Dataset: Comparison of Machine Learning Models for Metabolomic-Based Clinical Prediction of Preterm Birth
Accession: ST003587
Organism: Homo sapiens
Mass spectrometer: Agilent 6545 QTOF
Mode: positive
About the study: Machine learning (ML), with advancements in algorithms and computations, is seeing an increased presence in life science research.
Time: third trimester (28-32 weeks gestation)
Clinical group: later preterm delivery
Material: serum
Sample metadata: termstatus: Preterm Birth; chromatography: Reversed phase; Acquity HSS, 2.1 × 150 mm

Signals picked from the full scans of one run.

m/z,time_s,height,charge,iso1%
149.060,357,1.6e3,-,-
105.033,357,6.0e2,-,-
464.190,357,8.7e2,-,-
152.016,358,1.2e3,-,-
327.177,359,7.2e2,-,-
217.081,359,8.2e2,-,-
139.111,359,6.7e2,-,-
195.099,359,2.6e3,-,-
326.193,359,1.0e3,-,-
209.078,359,9.6e2,-,-
243.156,360,3.3e3,-,-
333.143,360,1.8e3,1,16
144.138,360,1.5e3,-,-
262.140,360,7.9e2,-,-
669.401,361,9.8e2,1,32
346.195,361,8.4e2,2,43
283.114,361,1.2e3,-,-
295.150,362,1.8e3,1,21
265.187,362,7.4e2,-,-
217.047,362,7.0e2,-,-
271.151,363,4.0e3,-,-
295.189,363,2.3e3,-,-
149.023,363,1.9e3,-,-
464.289,363,1.2e3,-,-
181.122,363,8.0e2,-,-
111.080,365,9.8e2,-,-
313.160,365,8.7e2,-,-
235.130,365,3.0e3,1,19
261.108,365,1.4e3,-,-
247.153,365,1.4e3,-,-
163.567,365,1.2e3,2,24
327.140,365,1.0e3,-,-
387.198,365,8.5e2,-,-
296.183,365,6.1e2,-,-
291.117,366,1.6e3,-,-
341.155,366,1.3e3,-,-
317.192,366,1.4e3,-,-
143.054,366,7.7e2,-,-
285.101,366,7.1e2,-,-
368.208,366,1.0e3,-,-
257.135,366,8.4e2,-,-
263.088,366,8.0e2,-,-
236.127,367,9.0e2,-,-
142.122,367,6.6e2,-,-
257.117,367,6.4e2,-,-
251.124,367,2.2e3,1,12
172.133,367,1.2e3,-,-
194.115,367,6.1e2,-,-
337.124,368,1.5e3,-,-
287.146,368,9.3e2,-,-
253.104,368,6.4e2,-,-
255.120,368,1.5e3,-,-
178.086,368,1.2e3,-,-
253.140,368,2.3e3,1,13
192.100,368,1.2e3,-,-
390.221,368,9.2e2,2,44
231.060,368,9.0e2,-,-
141.554,369,2.0e3,-,-
295.114,369,1.4e3,-,-
431.223,369,6.6e2,-,-
287.080,369,6.5e2,-,-
185.117,370,1.9e3,-,-
164.107,370,1.1e3,-,-
412.234,370,6.8e2,-,-
287.182,370,1.7e3,-,-
339.176,370,9.2e2,-,-
256.968,371,6.0e2,-,-
254.971,372,9.8e2,-,-
211.093,372,2.1e3,-,-
232.989,372,1.3e3,-,-
233.075,372,1.0e3,-,-
134.546,372,7.6e2,-,-
234.986,372,6.7e2,-,-
171.102,372,6.6e2,-,-
477.265,372,8.5e2,-,-
125.095,372,8.2e2,-,-
233.114,374,3.2e3,1,12
209.078,374,8.9e2,-,-
595.364,374,4.4e3,1,25
361.218,374,7.5e2,-,-
241.140,374,9.5e2,-,-
238.109,374,7.6e2,-,-
302.231,375,2.2e3,1,22
236.128,375,1.5e3,-,-
237.109,376,3.0e3,-,-
305.135,376,1.9e3,1,17
180.048,376,2.0e3,-,-
521.291,376,8.9e2,-,-
61.007,377,8.9e2,-,-
640.393,377,1.1e3,-,-
205.131,378,6.1e2,-,-
205.083,378,2.3e3,-,-
639.390,378,3.1e3,-,-
355.171,378,8.6e2,-,-
281.135,379,4.3e3,1,14
264.156,379,1.1e3,-,-
231.098,379,1.0e3,-,-
169.086,379,8.4e2,-,-
179.104,379,6.6e2,-,-
303.119,379,4.8e3,-,-
249.109,379,1.6e3,-,-
105.033,379,1.4e3,-,-
227.126,379,1.3e3,-,-
289.101,379,9.9e2,-,-
242.175,380,2.7e3,1,15
255.120,380,2.4e3,1,17
302.031,380,6.2e2,-,-
223.093,380,2.4e3,1,12
285.166,380,1.1e3,-,-
303.083,380,8.3e2,-,-
565.317,380,7.5e2,-,-
244.226,380,6.1e2,-,-
341.156,381,4.0e3,1,15
499.249,381,1.8e3,1,22
326.981,381,1.1e3,-,-
261.109,381,2.2e3,1,20
353.203,381,1.4e3,2,37
155.106,381,6.4e2,-,-
126.549,381,7.1e2,-,-
247.093,381,7.0e2,-,-
363.215,382,1.7e3,1,37
683.416,382,1.6e3,-,-
323.145,382,8.1e2,-,-
209.114,382,3.9e3,1,13
212.237,383,1.2e3,-,-
223.149,383,1.1e3,-,-
609.343,383,6.7e2,-,-
299.145,383,2.9e3,-,-
212.164,383,2.5e3,1,18
230.174,383,1.7e3,-,-
279.156,383,1.7e3,-,-
727.442,383,7.9e2,-,-
235.094,384,2.4e3,1,14
375.216,384,1.9e3,2,40
240.157,384,1.1e3,-,-
200.164,384,1.0e3,-,-
292.189,384,1.1e3,-,-
219.146,384,8.8e2,-,-
130.065,384,1.5e3,-,-
197.115,384,7.0e2,-,-
190.086,385,1.7e3,-,-
285.129,386,1.9e3,-,-
252.122,386,3.1e3,-,-
389.249,386,3.3e3,1,22
122.096,387,3.1e3,-,-
121.088,387,8.3e2,-,-
342.106,387,6.7e2,-,-
105.033,387,6.2e2,-,-
243.156,387,4.1e3,1,10
155.038,387,6.0e2,-,-
316.180,388,3.3e3,-,-
195.098,388,1.2e3,-,-
329.156,388,8.4e2,-,-
397.229,388,1.8e3,2,35
249.109,388,1.5e3,-,-
341.192,388,7.6e2,-,-
123.044,388,6.4e2,-,-
419.242,389,1.3e3,-,-
309.129,389,7.1e2,-,-
241.104,389,9.2e2,-,-
340.208,389,4.0e3,1,15
246.242,389,3.3e3,1,15
367.135,390,3.8e3,1,16
433.275,390,1.6e3,1,22
265.103,390,6.0e2,-,-
257.135,390,8.4e2,-,-
250.141,390,7.0e2,-,-
419.744,390,6.2e2,-,-
311.182,390,6.2e2,-,-
477.302,391,2.9e3,-,-
441.255,391,1.0e3,-,-
339.176,391,3.4e3,1,18
216.195,391,1.4e3,-,-
302.031,392,8.8e2,-,-
214.143,392,8.1e2,-,-
478.305,392,6.7e2,-,-
230.247,392,6.0e2,-,-
219.174,392,1.8e3,-,-
304.028,392,6.1e2,-,-
267.155,393,8.5e2,-,-
279.204,393,7.6e2,-,-
107.086,393,6.3e2,-,-
244.226,394,8.8e2,-,-
280.188,394,1.2e3,-,-
275.124,394,7.6e2,-,-
291.119,394,7.6e2,-,-
219.098,394,6.9e2,-,-
237.145,394,4.2e3,-,-
178.099,394,2.0e3,-,-
235.094,394,1.2e3,-,-
81.520,394,1.0e3,-,-
463.268,394,8.3e2,-,-
521.328,395,4.0e3,1,21
227.104,395,3.6e3,1,14
122.096,396,2.8e3,-,-
253.140,396,2.3e3,1,14
277.176,396,9.5e2,-,-
267.120,396,4.4e3,1,13
263.124,396,1.9e3,-,-
485.281,396,6.8e2,-,-
566.357,396,9.8e2,-,-
236.161,397,2.5e3,-,-
178.123,397,6.0e2,-,-
311.108,397,6.2e2,-,-
261.169,397,1.7e3,-,-
287.182,397,1.7e3,1,16
565.354,398,4.4e3,-,-
243.158,398,1.6e3,-,-
170.574,398,1.2e3,-,-
171.138,398,6.3e2,-,-
331.208,398,3.0e3,1,13
305.134,398,1.7e3,-,-
214.143,398,1.4e3,-,-
609.380,399,4.2e3,1,25
352.172,399,1.7e3,-,-
285.129,399,1.7e3,-,-
310.198,400,6.8e2,-,-
241.176,400,1.7e3,-,-
231.098,401,7.4e2,-,-
142.562,401,6.2e2,-,-
653.406,401,3.4e3,1,26
257.135,401,9.3e2,-,-
327.176,402,3.2e3,-,-
331.150,402,9.6e2,-,-
311.145,402,9.1e2,-,-
313.161,402,3.1e3,1,14
285.166,403,1.5e3,-,-
375.233,403,2.1e3,1,21
360.712,403,6.5e2,-,-
697.432,404,1.9e3,1,31
84.960,404,1.5e3,-,-
212.237,404,1.2e3,-,-
228.232,404,9.0e2,-,-
360.210,404,1.9e3,-,-
271.114,404,1.7e3,-,-
382.224,404,2.5e3,2,36
295.151,405,4.4e3,1,16
301.161,405,1.5e3,-,-
238.143,405,7.2e2,-,-
207.098,405,1.1e3,-,-
741.458,405,1.1e3,1,35
208.133,405,1.6e3,-,-
247.129,405,1.0e3,-,-
406.218,406,1.7e3,1,20
340.210,406,1.1e3,-,-
404.738,406,8.8e2,-,-
128.951,407,1.3e3,-,-
419.259,407,1.2e3,-,-
237.145,407,3.5e3,-,-
261.109,407,1.9e3,1,14
329.192,407,1.4e3,-,-
158.153,407,1.1e3,-,-
227.126,407,1.0e3,-,-
323.181,407,1.4e3,1,19
237.109,408,4.0e3,1,13
404.237,408,2.4e3,1,18
334.236,408,1.5e3,1,26
112.059,408,1.0e3,-,-
426.250,408,2.3e3,2,36
123.080,408,1.3e3,-,-
142.122,408,8.8e2,-,-
200.104,408,6.6e2,-,-
267.120,409,2.1e3,-,-
183.101,409,1.8e3,-,-
178.123,409,7.3e2,-,-
623.359,409,6.5e2,-,-
249.145,409,2.8e3,1,17
217.081,409,1.3e3,-,-
231.098,409,1.1e3,-,-
211.596,409,9.0e2,-,-
448.764,409,8.5e2,2,34
339.176,410,1.1e3,-,-
155.106,410,1.1e3,-,-
345.187,410,1.1e3,-,-
210.146,410,1.0e3,-,-
183.174,410,8.2e2,-,-
277.104,410,2.3e3,1,16
126.549,410,1.5e3,-,-
292.189,410,1.3e3,-,-
205.120,410,1.1e3,-,-
266.208,410,7.2e2,-,-
425.212,410,7.2e2,-,-
213.111,410,6.5e2,-,-
271.189,411,8.3e2,-,-
463.285,411,6.7e2,-,-
448.263,411,2.0e3,-,-
470.276,411,1.5e3,2,50
164.077,411,8.5e2,-,-
177.089,411,6.4e2,-,-
219.174,411,1.1e3,-,-
277.140,412,2.5e3,-,-
269.171,412,7.1e2,-,-
186.956,413,7.5e2,-,-
389.213,413,1.2e3,-,-
373.218,413,9.9e2,-,-
369.141,413,8.5e2,-,-
315.177,413,8.1e2,-,-
176.104,413,6.9e2,-,-
337.124,414,2.4e3,1,15
301.197,414,1.8e3,1,15
264.157,414,1.6e3,-,-
492.289,414,1.2e3,-,-
263.161,414,2.0e3,-,-
246.243,414,1.7e3,-,-
473.233,415,1.1e3,-,-
323.145,415,9.5e2,-,-
514.302,415,8.1e2,2,51
219.097,415,7.9e2,-,-
238.146,415,1.6e3,-,-
202.120,415,8.4e2,-,-
355.171,415,6.8e2,-,-
411.227,415,6.6e2,-,-
289.141,415,6.1e2,-,-
195.137,415,1.9e3,-,-
142.056,415,1.6e3,-,-
287.080,415,1.1e3,-,-
230.175,415,9.0e2,-,-
298.073,415,7.4e2,-,-
222.101,416,3.7e3,2,24
125.096,416,2.5e3,-,-
157.122,416,2.4e3,-,-
443.193,416,2.3e3,1,22
203.127,416,1.6e3,-,-
271.151,416,1.5e3,-,-
112.036,416,1.1e3,-,-
302.044,416,9.9e2,-,-
167.065,416,6.3e2,-,-
536.315,416,6.3e2,-,-
326.051,416,6.2e2,-,-
132.549,416,2.2e3,-,-
135.080,416,1.3e3,-,-
153.090,416,1.2e3,-,-
490.273,416,1.0e3,-,-
478.311,416,6.4e2,-,-
198.185,416,2.5e3,-,-
288.154,416,1.8e3,-,-
282.100,416,1.5e3,-,-
107.086,416,8.8e2,-,-
433.240,416,7.7e2,-,-
223.093,417,1.4e3,-,-
162.086,417,1.1e3,-,-
180.174,417,1.1e3,-,-
251.161,417,2.3e3,-,-
209.117,417,2.1e3,-,-
282.137,417,6.6e2,-,-
241.119,417,4.1e3,1,13
423.197,418,2.1e3,1,19
291.119,418,8.5e2,-,-
158.153,418,1.5e3,-,-
417.244,418,6.2e2,-,-
163.038,419,1.9e3,-,-
355.208,419,8.2e2,-,-
270.963,419,6.2e2,-,-
193.119,419,3.1e3,-,-
279.038,419,2.5e3,-,-
217.046,419,1.6e3,-,-
169.086,419,1.3e3,-,-
283.114,419,8.5e2,-,-
252.161,419,6.3e2,-,-
337.161,420,3.3e3,1,18
316.247,420,7.6e2,-,-
265.104,420,4.8e3,1,14
259.130,420,6.6e2,-,-
209.151,421,7.8e2,-,-
237.109,421,3.6e3,1,10
295.114,422,1.7e3,-,-
186.149,422,1.8e3,-,-
167.106,422,6.0e2,-,-
173.165,422,1.2e3,-,-
283.151,423,1.4e3,-,-
483.254,423,1.2e3,-,-
337.197,423,6.8e2,-,-
491.317,423,8.3e2,-,-
447.291,423,7.8e2,-,-
233.114,424,3.4e3,1,11
535.343,424,1.2e3,-,-
292.189,424,6.5e2,-,-
214.180,424,1.0e3,-,-
292.151,425,2.5e3,-,-
223.130,425,1.6e3,-,-
133.065,425,8.7e2,-,-
235.027,425,8.5e2,-,-
221.114,425,1.7e3,-,-
189.022,425,1.2e3,-,-
230.048,425,1.1e3,-,-
421.181,425,9.9e2,-,-
331.150,425,2.4e3,1,22
291.119,425,1.9e3,1,19
579.369,425,1.9e3,-,-
624.398,426,6.3e2,-,-
253.104,426,2.7e3,-,-
68.993,426,1.5e3,-,-
254.172,426,8.0e2,-,-
158.962,426,2.9e3,-,-
667.422,427,2.5e3,1,31
274.237,427,2.3e3,-,-
623.395,427,2.3e3,-,-
367.218,427,1.8e3,-,-
711.448,428,1.7e3,1,34
142.976,428,1.0e3,-,-
